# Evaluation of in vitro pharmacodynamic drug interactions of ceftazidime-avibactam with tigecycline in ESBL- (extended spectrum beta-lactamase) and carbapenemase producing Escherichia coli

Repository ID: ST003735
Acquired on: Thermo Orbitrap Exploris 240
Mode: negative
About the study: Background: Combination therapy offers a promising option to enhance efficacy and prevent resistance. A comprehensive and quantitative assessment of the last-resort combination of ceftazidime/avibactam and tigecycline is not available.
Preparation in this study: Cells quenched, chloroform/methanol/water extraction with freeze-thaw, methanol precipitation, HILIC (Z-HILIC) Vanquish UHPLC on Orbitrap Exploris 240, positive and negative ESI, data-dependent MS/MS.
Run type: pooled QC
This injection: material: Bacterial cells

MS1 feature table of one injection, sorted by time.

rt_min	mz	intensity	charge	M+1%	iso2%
10.84	83.025	3.2e5	-	-	-
10.84	243.028	7.5e4	-	-	-
10.85	61.018	2.0e6	-	-	-
10.85	179.038	1.3e5	-	-	-
10.88	155.002	4.3e5	-	-	-
10.88	231.099	7.9e4	-	-	-
10.90	61.018	1.9e6	-	-	-
10.90	179.038	1.4e5	-	-	-
10.92	410.564	2.4e5	2	31	-
10.93	170.833	1.0e5	-	-	-
10.93	92.928	1.0e5	-	-	-
10.95	131.035	3.5e5	-	-	-
10.95	132.868	2.3e5	-	-	-
10.97	146.966	2.1e6	-	-	-
10.97	245.114	6.1e5	1	11	-
10.97	288.120	5.0e5	1	12	-
10.98	132.868	2.9e5	-	-	-
10.98	278.019	1.5e5	-	-	-
11.00	83.025	3.3e5	-	-	-
11.00	91.030	7.4e4	-	-	-
11.01	155.002	4.4e5	-	-	-
11.01	131.035	3.3e5	1	7	-
11.02	249.055	5.7e5	1	9	5
11.02	276.023	3.5e5	-	-	-
11.02	271.037	9.0e4	-	-	-
11.04	131.035	3.2e5	-	-	-
11.04	132.868	2.6e5	-	-	-
11.07	73.030	4.0e5	-	-	-
11.10	179.038	1.4e5	-	-	-
11.14	61.018	1.9e6	-	-	-
11.16	131.035	2.6e5	-	-	-
11.17	272.883	1.2e5	-	-	-
11.19	131.035	2.6e5	-	-	-
11.19	208.935	1.5e5	-	-	-
11.19	179.038	1.4e5	-	-	-
11.20	116.929	4.9e5	-	-	-
11.20	268.086	8.2e4	-	-	-
11.21	61.018	2.2e6	-	-	-
11.21	235.954	7.1e4	-	-	-
11.21	91.030	7.1e4	-	-	-
11.22	73.030	4.4e5	-	-	-
11.23	61.018	2.2e6	-	-	-
11.23	410.062	9.4e4	-	-	-
11.25	328.059	1.2e6	1	12	5
11.25	657.124	1.1e5	1	27	-
11.26	406.002	5.5e5	1	12	7
11.26	155.002	5.1e5	1	3	-
11.26	307.074	4.0e5	-	-	-
11.26	272.089	3.6e5	1	11	-
11.26	344.033	3.3e5	1	11	20
11.26	613.160	2.8e5	1	26	11
11.26	635.142	2.6e5	1	21	7
11.26	675.121	1.7e5	1	22	-
11.26	288.066	1.4e5	1	12	-
11.26	76.520	1.0e5	-	-	-
11.26	325.991	8.5e4	-	-	-
11.26	254.078	7.4e4	-	-	-
11.27	245.114	1.2e6	1	10	-
11.27	653.139	5.2e5	1	25	3
11.27	187.025	1.6e5	-	-	-
11.27	332.147	9.5e4	-	-	-
11.27	350.041	7.9e4	-	-	-
11.28	136.892	3.5e5	-	-	-
11.28	179.038	1.5e5	-	-	-
11.28	444.033	9.8e4	1	20	-
11.29	428.059	2.9e5	-	-	-
11.29	347.053	1.2e5	-	-	-
11.29	309.109	9.0e4	1	16	-
11.30	61.018	2.1e6	-	-	-
11.30	136.892	4.2e5	-	-	-
11.31	664.117	7.0e4	1	35	-
11.33	158.912	3.4e5	-	-	-
11.33	160.912	3.1e5	-	-	-
11.33	171.874	2.2e5	-	-	-
11.33	110.985	1.0e5	-	-	-
11.35	167.878	7.8e5	1	2	95
11.35	123.902	1.7e5	-	-	-
11.35	208.935	1.3e5	-	-	-
11.35	272.883	1.2e5	-	-	-
11.35	125.900	8.0e4	-	-	-
11.35	250.982	7.9e4	-	-	-
11.36	146.966	8.9e5	-	-	-
11.36	278.001	8.4e4	-	-	-
11.38	61.018	2.1e6	-	-	-
11.40	73.568	7.7e4	-	-	-
11.41	231.023	2.0e5	-	-	-
11.41	178.843	1.2e5	-	-	-
11.41	236.040	8.6e4	-	-	-
11.42	176.843	1.1e5	-	-	-
11.42	200.986	9.2e4	-	-	-
11.42	132.900	8.9e4	-	-	-
11.43	73.030	4.5e5	-	-	-
11.43	194.997	2.1e5	-	-	-
11.43	132.868	2.0e5	-	-	-
11.44	133.014	4.1e5	-	-	-
11.44	744.104	1.6e5	1	27	-
11.44	698.078	6.9e4	-	-	-
11.45	662.603	2.7e5	1	15	-
11.45	73.568	2.2e5	-	-	-
11.45	179.038	1.7e5	-	-	-
